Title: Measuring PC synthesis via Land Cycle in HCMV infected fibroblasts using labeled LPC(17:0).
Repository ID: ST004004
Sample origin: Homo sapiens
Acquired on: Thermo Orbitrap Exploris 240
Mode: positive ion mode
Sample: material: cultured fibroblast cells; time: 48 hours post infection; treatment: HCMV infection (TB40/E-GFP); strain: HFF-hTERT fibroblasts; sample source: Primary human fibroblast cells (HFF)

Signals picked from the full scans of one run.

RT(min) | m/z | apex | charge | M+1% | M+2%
5.03 | 251.0467 | 8.2e4 | - | - | -
5.03 | 324.3260 | 6.7e4 | - | - | -
5.03 | 359.2168 | 6.3e4 | - | - | -
5.03 | 601.4392 | 5.1e4 | 2 | 73 | -
5.05 | 637.3049 | 5.8e5 | 1 | 36 | -
5.05 | 554.3214 | 2.4e5 | 1 | 35 | -
5.05 | 326.3416 | 1.8e5 | 1 | 35 | -
5.05 | 738.4251 | 1.6e5 | 1 | 35 | -
5.05 | 500.3944 | 1.3e5 | 1 | 32 | -
5.05 | 540.4468 | 1.2e5 | - | - | -
5.05 | 659.2869 | 7.3e4 | - | - | -
5.05 | 414.3748 | 5.7e4 | - | - | -
5.05 | 257.1899 | 5.1e4 | - | - | -
5.06 | 278.2453 | 4.3e5 | - | - | -
5.06 | 654.3315 | 3.2e5 | 1 | 42 | -
5.06 | 574.3865 | 1.1e5 | - | - | -
5.06 | 490.3847 | 7.2e4 | - | - | -
5.06 | 353.3413 | 5.9e4 | - | - | -
5.07 | 511.5195 | 1.7e5 | - | - | -
5.07 | 526.4311 | 8.7e4 | - | - | -
5.07 | 460.3995 | 8.5e4 | - | - | -
5.07 | 367.3205 | 6.5e4 | - | - | -
5.09 | 354.3366 | 2.0e5 | 1 | 30 | -
5.09 | 400.3593 | 1.9e5 | - | - | -
5.09 | 372.3108 | 1.7e5 | - | - | -
5.09 | 326.3053 | 1.5e5 | 1 | 31 | -
5.09 | 962.7335 | 1.1e5 | 1 | 63 | -
5.09 | 572.4882 | 1.1e5 | - | - | -
5.09 | 508.3759 | 1.0e5 | - | - | -
5.09 | 452.3944 | 9.0e4 | - | - | -
5.09 | 668.4495 | 5.9e4 | - | - | -
5.09 | 455.4571 | 5.7e4 | - | - | -
5.10 | 600.5195 | 1.7e5 | - | - | -
5.10 | 504.3058 | 1.5e5 | 1 | 27 | -
5.10 | 336.3260 | 1.3e5 | - | - | -
5.10 | 376.3186 | 8.0e4 | - | - | -
5.10 | 712.4753 | 6.1e4 | - | - | -
5.10 | 774.5925 | 5.5e4 | - | - | -
5.10 | 730.5669 | 5.4e4 | 1 | 59 | -
5.11 | 482.3239 | 2.0e5 | 1 | 26 | -
5.11 | 394.2928 | 1.3e5 | - | - | -
5.11 | 551.3708 | 1.0e5 | - | - | -
5.11 | 411.2716 | 8.1e4 | - | - | -
5.13 | 397.2732 | 1.5e5 | - | - | -
5.13 | 508.3396 | 1.4e5 | 1 | 37 | -
5.13 | 622.4074 | 1.3e5 | 1 | 45 | -
5.13 | 422.2732 | 1.2e5 | - | - | -
5.13 | 526.2880 | 7.6e4 | - | - | -
5.13 | 608.5223 | 5.4e4 | - | - | -
5.14 | 374.3073 | 5.0e5 | 1 | 23 | -
5.14 | 379.2626 | 4.5e5 | 1 | 20 | 16
5.14 | 683.5426 | 2.9e5 | 1 | 36 | -
5.14 | 664.4546 | 2.3e5 | 1 | 42 | -
5.14 | 357.2806 | 2.1e5 | - | - | -
5.14 | 369.2401 | 1.6e5 | 1 | 23 | -
5.14 | 373.3106 | 1.2e5 | 1 | 26 | 98
5.14 | 400.2483 | 1.1e5 | - | - | -
5.14 | 441.2802 | 9.4e4 | - | - | -
5.14 | 560.3343 | 7.7e4 | - | - | -
5.14 | 398.3346 | 7.3e4 | - | - | -
5.14 | 686.5406 | 7.2e4 | - | - | -
5.16 | 401.2445 | 3.4e5 | 1 | 25 | -
5.16 | 423.2695 | 2.2e5 | 1 | 22 | -
5.16 | 239.2369 | 1.6e5 | - | - | -
5.16 | 415.2367 | 1.1e5 | - | - | -
5.16 | 669.4857 | 1.0e5 | 1 | 61 | -
5.16 | 546.3529 | 1.0e5 | - | - | -
5.16 | 247.2420 | 9.6e4 | - | - | -
5.16 | 378.2662 | 9.5e4 | - | - | -
5.16 | 356.3522 | 8.2e4 | - | - | -
5.16 | 418.3142 | 7.5e4 | - | - | -
5.16 | 458.4010 | 7.2e4 | 1 | 46 | -
5.16 | 388.3229 | 7.1e4 | - | - | -
5.16 | 416.3542 | 7.0e4 | - | - | -
5.16 | 393.2782 | 6.9e4 | - | - | -
5.16 | 770.6663 | 6.5e4 | - | - | -
5.16 | 341.2685 | 6.5e4 | - | - | -
5.16 | 601.5228 | 6.5e4 | - | - | -
5.16 | 625.2358 | 5.9e4 | - | - | -
5.16 | 513.4148 | 5.5e4 | - | - | -
5.16 | 616.5415 | 5.3e4 | - | - | -
5.16 | 437.2184 | 5.3e4 | - | - | -
5.16 | 395.2365 | 5.2e4 | - | - | -
5.16 | 447.3469 | 5.2e4 | - | - | -
5.17 | 257.2475 | 2.9e5 | 1 | 15 | -
5.17 | 529.4023 | 2.5e5 | 1 | 35 | -
5.17 | 285.2212 | 2.1e5 | 1 | 24 | -
5.17 | 1020.7755 | 1.4e5 | 1 | 54 | -
5.17 | 519.4051 | 1.1e5 | - | - | -
5.17 | 537.5352 | 1.1e5 | - | - | -
5.17 | 421.3094 | 8.6e4 | - | - | -
5.17 | 434.3394 | 6.5e4 | - | - | -
5.17 | 702.4697 | 5.3e4 | - | - | -
5.17 | 432.4047 | 5.1e4 | - | - | -
5.17 | 221.2263 | 5.0e4 | - | - | -
5.18 | 265.2525 | 2.5e5 | 1 | 21 | -
5.18 | 642.5146 | 1.3e5 | 1 | 43 | -
5.18 | 680.4491 | 1.2e5 | 1 | 60 | -
5.18 | 565.5665 | 8.3e4 | 1 | 45 | -
5.18 | 467.2763 | 6.3e4 | - | - | -
